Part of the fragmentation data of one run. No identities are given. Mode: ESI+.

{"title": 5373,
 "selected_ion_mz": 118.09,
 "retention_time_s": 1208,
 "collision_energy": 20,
 "ms2": [[118.09, 9999]]}

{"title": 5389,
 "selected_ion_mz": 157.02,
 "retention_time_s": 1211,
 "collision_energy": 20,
 "ms2": [[98.98, 9999]]}

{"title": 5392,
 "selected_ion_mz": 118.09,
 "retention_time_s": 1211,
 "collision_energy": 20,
 "ms2": [[118.09, 9999]]}

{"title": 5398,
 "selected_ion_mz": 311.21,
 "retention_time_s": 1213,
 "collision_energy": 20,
 "ms2": [[311.21, 9999]]}

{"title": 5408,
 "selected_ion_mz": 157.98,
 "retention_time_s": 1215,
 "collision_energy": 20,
 "ms2": [[98.98, 9999]]}

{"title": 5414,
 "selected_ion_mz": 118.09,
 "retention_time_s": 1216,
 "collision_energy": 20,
 "ms2": [[118.09, 9999]]}

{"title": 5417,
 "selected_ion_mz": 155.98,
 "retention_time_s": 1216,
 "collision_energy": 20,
 "ms2": [[98.98, 9999]]}

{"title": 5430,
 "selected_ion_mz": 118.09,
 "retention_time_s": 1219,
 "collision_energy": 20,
 "ms2": [[118.09, 9999]]}

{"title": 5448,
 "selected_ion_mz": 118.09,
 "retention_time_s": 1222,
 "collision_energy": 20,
 "ms2": [[118.09, 9999]]}

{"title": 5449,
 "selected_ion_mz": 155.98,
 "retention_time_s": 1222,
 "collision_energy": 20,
 "ms2": [[98.98, 9999]]}

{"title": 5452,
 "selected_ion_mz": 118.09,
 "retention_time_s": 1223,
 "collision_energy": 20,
 "ms2": [[118.09, 9999]]}

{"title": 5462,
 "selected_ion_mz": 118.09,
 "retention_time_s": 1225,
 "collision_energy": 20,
 "ms2": [[118.09, 9999]]}

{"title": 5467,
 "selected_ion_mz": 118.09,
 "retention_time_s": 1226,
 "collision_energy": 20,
 "ms2": [[118.09, 9999]]}

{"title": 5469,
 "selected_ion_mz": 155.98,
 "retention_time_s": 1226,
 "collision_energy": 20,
 "ms2": [[98.98, 9999]]}

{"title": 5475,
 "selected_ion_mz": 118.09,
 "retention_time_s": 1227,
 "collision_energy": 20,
 "ms2": [[118.09, 9999]]}

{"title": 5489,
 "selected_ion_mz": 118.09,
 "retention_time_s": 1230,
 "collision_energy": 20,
 "ms2": [[118.09, 9999], [72.08, 4665]]}

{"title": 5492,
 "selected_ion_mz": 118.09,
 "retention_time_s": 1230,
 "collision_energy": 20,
 "ms2": [[118.09, 9999]]}

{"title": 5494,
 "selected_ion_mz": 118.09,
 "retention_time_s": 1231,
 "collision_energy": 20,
 "ms2": [[118.09, 9999]]}

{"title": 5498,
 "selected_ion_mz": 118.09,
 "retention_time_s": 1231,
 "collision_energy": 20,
 "ms2": [[118.09, 9999]]}

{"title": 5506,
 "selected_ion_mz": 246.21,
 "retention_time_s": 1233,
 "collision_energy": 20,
 "ms2": [[246.21, 9999]]}

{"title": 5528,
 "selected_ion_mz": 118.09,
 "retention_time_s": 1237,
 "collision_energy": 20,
 "ms2": [[118.09, 9999]]}

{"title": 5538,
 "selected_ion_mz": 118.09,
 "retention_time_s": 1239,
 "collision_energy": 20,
 "ms2": [[118.09, 9999]]}

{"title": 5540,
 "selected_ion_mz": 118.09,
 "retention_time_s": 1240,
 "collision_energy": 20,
 "ms2": [[118.09, 9999]]}

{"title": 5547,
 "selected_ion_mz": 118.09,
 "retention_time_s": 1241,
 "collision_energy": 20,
 "ms2": [[118.09, 9999]]}

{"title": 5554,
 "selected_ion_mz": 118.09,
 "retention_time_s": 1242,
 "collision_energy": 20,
 "ms2": [[118.09, 9999], [72.09, 4179]]}

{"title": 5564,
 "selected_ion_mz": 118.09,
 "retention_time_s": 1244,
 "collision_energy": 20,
 "ms2": [[118.09, 9999]]}

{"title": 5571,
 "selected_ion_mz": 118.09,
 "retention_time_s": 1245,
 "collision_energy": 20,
 "ms2": [[118.09, 9999]]}

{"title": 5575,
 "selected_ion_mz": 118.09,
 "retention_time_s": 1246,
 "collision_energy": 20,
 "ms2": [[118.09, 9999]]}

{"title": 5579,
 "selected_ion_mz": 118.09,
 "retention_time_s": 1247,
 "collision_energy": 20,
 "ms2": [[118.09, 9999], [72.08, 5385]]}

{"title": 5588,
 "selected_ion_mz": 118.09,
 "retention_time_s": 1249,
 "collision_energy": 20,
 "ms2": [[118.09, 9999]]}

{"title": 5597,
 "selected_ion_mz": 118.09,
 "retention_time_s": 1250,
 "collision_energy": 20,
 "ms2": [[118.09, 9999]]}

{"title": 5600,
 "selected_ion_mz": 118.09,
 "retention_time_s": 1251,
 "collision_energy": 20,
 "ms2": [[118.09, 9999], [72.09, 5537]]}

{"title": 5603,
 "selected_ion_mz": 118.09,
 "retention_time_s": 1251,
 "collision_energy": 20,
 "ms2": [[118.09, 9999]]}

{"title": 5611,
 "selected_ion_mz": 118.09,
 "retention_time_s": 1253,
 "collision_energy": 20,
 "ms2": [[118.09, 9999]]}

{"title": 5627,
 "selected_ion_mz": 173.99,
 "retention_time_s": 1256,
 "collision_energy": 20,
 "ms2": [[118.09, 9999]]}

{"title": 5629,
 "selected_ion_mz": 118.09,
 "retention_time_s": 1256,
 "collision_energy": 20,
 "ms2": [[118.09, 9999]]}

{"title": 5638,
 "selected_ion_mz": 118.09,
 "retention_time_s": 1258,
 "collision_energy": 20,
 "ms2": [[118.09, 9999]]}

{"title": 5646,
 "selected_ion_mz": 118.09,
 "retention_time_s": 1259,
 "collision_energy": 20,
 "ms2": [[118.09, 9999]]}

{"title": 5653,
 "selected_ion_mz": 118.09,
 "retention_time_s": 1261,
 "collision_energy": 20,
 "ms2": [[118.09, 9999]]}

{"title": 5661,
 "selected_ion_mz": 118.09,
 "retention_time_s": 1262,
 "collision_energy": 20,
 "ms2": [[118.09, 9999]]}

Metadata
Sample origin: Homo sapiens
Acquired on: Bruker Impact II QqTOF
Method: HILIC; SeQuant ZIC-pHILIC Column; Bruker Impact II QqTOF
Clinical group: compensated NAFLD-related cirrhosis
Material: serum
Run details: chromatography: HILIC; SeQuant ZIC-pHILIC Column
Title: Cirrhosis-related metabolomics study
